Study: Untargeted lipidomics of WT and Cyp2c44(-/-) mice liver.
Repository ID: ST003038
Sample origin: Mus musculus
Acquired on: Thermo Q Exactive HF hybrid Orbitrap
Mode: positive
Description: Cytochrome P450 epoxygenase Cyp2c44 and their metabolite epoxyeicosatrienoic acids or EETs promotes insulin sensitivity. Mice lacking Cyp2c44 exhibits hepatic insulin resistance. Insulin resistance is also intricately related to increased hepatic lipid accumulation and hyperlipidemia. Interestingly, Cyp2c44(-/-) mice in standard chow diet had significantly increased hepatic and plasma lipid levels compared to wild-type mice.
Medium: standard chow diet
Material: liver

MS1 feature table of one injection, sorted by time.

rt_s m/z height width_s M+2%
547 549.465 9.2e5 6 -
548 580.567 6.9e6 3 -
548 1257.092 6.3e6 3 -
548 1285.117 6.2e6 3 -
548 1206.311 3.9e6 3 -
548 1204.314 2.7e6 3 -
548 1179.024 2.2e6 3 -
548 551.502 1.6e6 4 -
548 301.216 1.5e6 3 -
548 692.581 1.5e6 4 -
549 595.530 9.0e6 4 -
549 569.493 6.7e6 5 -
549 832.242 4.0e6 4 -
549 833.243 3.7e6 3 -
549 551.481 3.0e6 5 -
549 639.624 2.3e6 4 -
549 1153.011 1.7e6 4 -
549 659.502 9.1e5 4 -
550 203.423 9.3e6 4 -
550 819.696 6.5e6 5 12
550 203.668 5.0e6 5 -
550 203.674 4.9e6 4 -
550 819.458 3.2e6 4 -
550 807.926 3.1e6 6 -
550 808.967 1.8e6 5 -
550 1182.065 1.4e6 4 -
550 367.320 1.4e6 5 -
550 839.699 1.3e6 5 -
551 800.618 4.2e6 6 -
552 1561.258 2.5e6 4 -
552 1587.272 1.9e6 4 -
553 300.995 1.1e6 8 -
554 628.603 5.8e6 4 -
554 810.684 5.5e6 5 15
554 830.661 3.7e6 5 -
554 918.694 2.9e6 4 -
554 566.550 2.3e6 5 -
554 748.588 1.7e6 4 -
554 1407.258 1.6e6 4 -
554 878.699 1.3e6 5 -
554 809.652 1.2e6 4 -
554 741.623 9.9e5 10 -
555 714.604 8.0e6 4 -
555 576.571 5.3e6 3 -
555 676.588 5.1e6 5 -
555 285.221 4.8e6 6 -
555 771.639 4.5e6 4 -
555 852.684 3.4e6 4 -
555 856.678 3.3e6 4 -
555 672.593 3.1e6 4 -
555 1588.347 2.8e6 3 62
555 902.746 2.5e6 16 -
555 804.648 2.2e6 4 -
555 1279.331 2.1e6 3 74
555 922.771 2.0e6 4 -
555 766.658 1.8e6 9 -
555 1046.797 1.8e6 4 -
555 776.788 1.5e6 3 -
555 859.726 1.4e6 3 -
556 678.604 4.0e6 7 -
556 952.760 2.4e6 8 -
556 854.699 2.1e6 4 -
556 680.583 2.0e6 3 -
556 756.615 1.7e6 3 -
556 648.593 1.6e6 4 -
556 1071.811 1.6e6 4 -
556 591.534 1.1e6 3 -
556 766.537 1.1e6 18 -
556 958.749 9.2e5 7 -
557 776.655 8.4e6 5 14
557 906.261 7.0e6 4 80
557 718.598 1.9e6 4 -
557 600.556 1.3e6 4 -
557 200.417 8.8e6 5 -
557 200.423 6.8e6 5 -
557 894.696 6.2e6 4 29
557 200.668 4.5e6 5 -
557 200.674 3.6e6 5 -
557 831.701 1.5e6 5 -
557 823.669 1.5e6 4 -
557 1021.791 1.2e6 5 -
558 666.638 6.4e6 4 14
558 716.619 3.1e6 7 -
558 758.607 2.2e6 3 -
558 300.992 1.2e6 15 -
558 736.758 9.6e5 6 -
559 818.664 6.1e6 6 -
559 706.744 5.6e6 4 -
559 691.608 5.6e6 9 -
559 596.598 3.1e6 3 -
559 760.624 2.7e6 4 -
559 910.750 2.6e6 7 -
559 960.765 2.2e6 9 -
559 1176.855 2.1e6 3 -
559 764.524 1.8e6 10 -
559 674.610 1.6e6 3 -
559 980.792 1.3e6 17 -
559 687.704 1.2e6 3 -
559 1030.785 1.2e6 8 -
559 834.829 1.1e6 5 -
560 590.587 7.9e6 4 -
560 694.598 7.1e6 3 -
560 569.493 6.6e6 4 -
560 930.777 6.2e6 5 -
560 932.792 5.4e6 5 -
560 631.566 4.7e6 4 -
560 720.615 4.1e6 3 -
560 367.320 3.9e6 4 -
560 202.216 3.9e6 5 -
560 880.760 3.2e6 5 -
560 770.630 3.2e6 4 -
560 551.481 3.2e6 4 -
560 954.775 3.0e6 9 -
560 934.751 2.9e6 5 -
560 698.609 2.9e6 3 -
560 586.519 2.6e6 3 -
560 1352.350 2.6e6 2 -
560 780.674 2.4e6 3 -
560 956.790 2.3e6 4 -
560 759.638 2.1e6 5 -
560 928.762 2.0e6 5 -
560 878.745 1.9e6 4 -
560 863.755 1.8e6 4 -
560 828.646 1.8e6 4 -
560 1047.809 1.7e6 6 -
560 768.556 1.7e6 18 -
560 732.616 1.6e6 5 -
560 884.737 1.5e6 5 -
560 792.556 1.5e6 10 -
560 738.621 1.4e6 5 -
560 986.777 1.4e6 18 -
560 1014.798 1.3e6 10 -
560 853.730 1.3e6 4 -
560 429.372 1.2e6 4 -
560 706.600 1.1e6 3 -
560 804.820 1.1e6 7 -
560 998.799 1.0e6 5 -
560 1228.912 8.9e5 12 -
560 796.648 8.9e5 3 -
561 889.770 7.5e6 5 -
561 339.289 5.6e6 4 -
561 605.549 5.4e6 4 14
561 802.635 4.5e6 4 -
561 847.730 2.7e6 4 -
561 623.563 1.5e6 4 -
561 579.533 1.1e6 4 -
562 341.305 3.1e6 4 -
562 598.577 1.6e6 4 -
562 624.593 1.0e6 5 -
563 203.927 8.2e6 6 -
563 204.172 5.7e6 6 -
563 204.178 4.4e6 6 -
563 980.280 3.6e6 4 88
563 809.926 3.3e6 5 -
563 821.540 2.8e6 5 -
563 810.918 1.6e6 5 -
563 837.679 1.4e6 9 -
563 1073.830 8.8e5 4 -
564 726.640 9.8e5 4 -
564 1428.369 8.9e5 6 -
565 267.211 5.0e6 5 -
565 654.640 2.6e6 5 -
565 708.616 2.4e6 5 -
565 856.713 1.5e6 5 -
565 842.668 1.1e6 6 -
565 843.669 9.5e5 4 -
565 880.712 9.1e5 4 -
566 784.646 4.1e6 4 -
566 1014.755 3.5e6 4 -
566 773.653 3.1e6 6 16
566 810.665 1.5e6 6 -
566 949.784 1.2e6 4 -
566 742.634 1.1e6 6 -
566 818.835 1.1e6 6 -
566 886.752 6.3e6 8 -
566 680.620 4.7e6 5 -
566 1488.988 3.1e6 4 -
566 1438.972 2.6e6 4 -
566 746.630 1.8e6 7 -
566 700.625 1.8e6 4 -
566 597.489 1.3e6 3 -
567 907.781 7.4e6 6 24
567 654.604 5.9e6 4 -
567 1056.297 5.1e6 4 -
567 738.620 4.7e6 4 -
567 964.739 3.8e6 5 -
567 804.685 3.0e6 4 -
567 933.797 2.7e6 7 -
567 1023.811 1.5e6 3 -
567 647.505 1.4e6 3 -
567 1498.980 1.3e6 3 -
567 1049.827 1.3e6 3 -
567 1447.962 1.2e6 3 -
567 383.330 1.2e6 7 -
567 676.625 1.1e6 4 -
568 872.710 6.2e6 4 -
568 1054.298 4.6e6 3 -
568 934.807 3.2e6 6 20
568 1258.234 3.2e6 4 61
568 862.694 2.7e6 5 -
568 778.803 1.8e6 3 -
568 881.763 1.7e6 6 -
568 958.806 1.6e6 6 -
568 869.726 1.4e6 4 -
568 876.878 1.3e6 6 -
568 836.681 1.2e6 7 -
568 1284.247 1.1e6 3 -
568 730.613 1.1e6 7 -
568 960.820 1.1e6 8 -
568 744.653 9.3e5 5 -
568 988.794 9.3e5 13 -
569 936.768 8.4e6 7 -
569 722.631 8.0e6 3 -
569 914.725 6.6e6 4 -
569 748.793 6.1e6 3 -
569 846.695 5.9e6 3 -
569 912.767 5.8e6 8 -
569 962.781 4.3e6 8 -
569 964.795 4.3e6 6 -
569 202.216 4.3e6 8 -
569 864.766 3.8e6 5 -
569 1016.770 3.7e6 7 -
569 888.710 3.5e6 4 -
569 855.745 3.3e6 4 -
569 786.662 2.8e6 5 -
569 539.445 2.3e6 6 -
569 748.646 2.3e6 5 -
569 860.738 2.2e6 7 -
569 734.631 2.1e6 4 -
569 798.663 2.0e6 4 24
569 557.456 1.7e6 6 -
569 644.636 1.7e6 3 -
569 283.206 1.6e6 7 -
569 1128.835 1.6e6 3 50
569 1452.985 1.6e6 4 -
569 834.718 1.4e6 5 -
569 808.703 1.4e6 3 -
569 824.679 1.3e6 3 -
569 982.806 1.3e6 12 -
569 445.367 1.2e6 6 -
569 555.440 1.1e6 8 -
569 623.505 9.4e5 4 -
569 898.727 9.1e5 3 -
569 577.519 9.0e5 6 -
570 668.656 7.5e6 4 -
570 760.646 4.3e6 4 -
570 828.652 4.3e6 3 -
570 1414.972 3.9e6 3 -
570 369.351 2.6e6 12 -
570 696.614 2.4e6 3 -
570 626.637 1.5e6 3 -
570 573.451 1.5e6 6 -
570 718.633 1.1e6 12 -
570 659.596 1.1e6 3 -
570 951.800 9.2e5 9 -
571 720.651 6.3e6 4 -
571 1043.789 3.9e6 4 -
571 573.488 2.4e6 3 -
571 497.471 2.4e6 3 -
571 633.582 1.8e6 4 -
571 642.604 8.0e6 4 -
571 843.733 5.4e6 5 16
571 1449.977 4.3e6 6 -
571 678.640 1.7e6 4 -
572 214.171 2.8e6 5 -
572 1128.316 1.2e6 4 -
572 626.609 1.1e6 5 -
573 227.179 5.0e6 5 -
573 268.137 4.8e6 5 -
573 270.322 4.8e6 5 -
573 268.128 3.6e6 5 -
573 270.331 3.2e6 5 -
573 793.688 2.6e6 4 -
573 367.336 1.5e6 7 -
573 241.194 1.3e6 5 -
573 200.151 1.2e6 5 -
574 736.646 5.0e6 5 -
574 203.166 3.2e6 4 -
574 203.411 2.8e6 4 -
574 203.417 1.9e6 4 -
574 535.378 1.6e6 4 -
574 300.986 1.6e6 9 -
574 300.996 1.5e6 4 -
574 710.630 1.4e6 4 -
574 676.662 1.2e6 4 -
574 625.519 1.1e6 4 -
574 860.881 8.8e5 5 -
575 864.710 8.6e6 6 -
575 980.770 5.8e6 5 -
575 1445.263 5.8e6 4 -
575 838.694 5.1e6 6 -
575 663.572 3.9e6 4 -
575 762.662 3.1e6 8 -
575 295.227 1.5e6 3 -
575 1520.037 1.1e6 4 -
576 1018.786 5.5e6 4 -
576 918.811 3.3e6 5 -
576 862.752 2.9e6 7 -
576 1576.366 2.5e6 4 -
576 1205.333 2.4e6 3 -
576 866.775 1.9e6 9 -
576 836.736 1.3e6 4 -
576 682.636 1.3e6 5 -
576 894.804 1.2e6 8 -
576 820.850 1.1e6 4 -
576 235.684 9.6e5 4 -
576 928.740 9.1e5 10 -
577 914.782 5.8e6 10 -
577 1416.987 2.7e6 6 -
577 750.662 2.1e6 5 -
577 1044.801 2.0e6 6 -
577 967.816 1.6e6 10 -
577 724.644 1.5e6 4 -
577 383.331 1.3e6 7 -
578 601.519 7.5e6 5 -
578 788.677 4.7e6 9 -
578 878.726 3.2e6 5 -
578 790.840 2.4e6 7 -
578 874.726 1.5e6 4 -
579 930.756 6.9e6 6 -
579 1451.992 5.7e6 5 43
579 814.694 5.3e6 6 -
579 904.741 5.1e6 6 -
579 722.666 5.0e6 5 -
579 954.755 4.7e6 5 -
579 646.650 3.0e6 5 -
579 941.800 2.4e6 9 -
579 203.179 2.4e6 5 -
579 851.693 1.7e6 4 -
579 1478.004 1.1e6 4 -
579 627.536 9.1e5 8 -
579 730.614 8.9e5 5 -
580 696.651 7.5e6 4 -
580 610.614 4.6e6 5 -
580 934.751 1.6e6 5 -
580 776.678 1.6e6 8 -
580 1046.814 1.3e6 7 -
580 884.737 1.2e6 10 -
580 828.710 1.2e6 9 -
580 1521.049 1.0e6 5 -
580 680.656 9.9e5 4 -
581 429.372 6.6e6 23 6
581 1277.352 4.8e6 4 86
581 1276.352 3.5e6 4 -
581 942.809 3.1e6 8 -
581 910.751 2.6e6 6 -
581 764.524 2.5e6 6 -
581 920.817 2.0e6 3 -
581 1457.020 1.8e6 4 -
581 888.913 1.4e6 6 -
581 802.692 1.4e6 10 -
581 445.367 1.3e6 15 -
581 1483.041 1.1e6 7 -
581 654.639 1.1e6 5 -
581 525.456 8.9e5 12 -
582 738.661 4.5e6 4 -
582 864.768 4.4e6 8 -
582 236.188 4.1e6 5 -
582 229.685 3.1e6 7 -
582 902.932 2.7e6 4 -
582 834.719 2.5e6 4 -
582 229.692 2.2e6 7 -
582 229.935 2.1e6 7 -
582 236.447 2.0e6 5 -
582 636.665 1.8e6 5 -
582 808.702 1.8e6 4 -
582 229.943 1.4e6 7 -
582 223.181 1.1e6 7 -
582 918.255 9.1e5 6 -
582 223.188 9.1e5 6 -
583 982.784 5.5e6 6 -
583 860.738 3.2e6 6 -
583 854.726 3.1e6 9 -
583 236.196 2.8e6 5 -
583 236.439 2.7e6 4 -
583 960.973 1.2e6 6 -
583 248.692 9.1e5 5 -
584 956.770 7.4e6 8 -
584 886.752 6.2e6 6 -
584 553.496 3.4e6 4 -
584 913.769 3.0e6 8 -
584 213.163 2.9e6 5 -
584 1350.370 2.7e6 4 -
584 201.163 2.2e6 5 -
584 242.188 1.5e6 8 -
584 367.336 1.4e6 4 -
584 678.677 1.3e6 5 -
584 242.439 1.1e6 8 -
584 242.196 1.0e6 7 -
584 766.538 9.9e5 11 -
585 1445.018 8.8e6 5 39
585 1498.053 5.3e6 5 20
585 1419.000 1.9e6 7 -
585 872.749 1.2e6 5 -
586 832.887 4.9e6 5 -
586 267.211 4.2e6 13 82
586 804.709 3.2e6 6 -
586 984.798 2.6e6 8 25
586 778.693 2.5e6 5 -
586 963.781 1.4e6 4 -
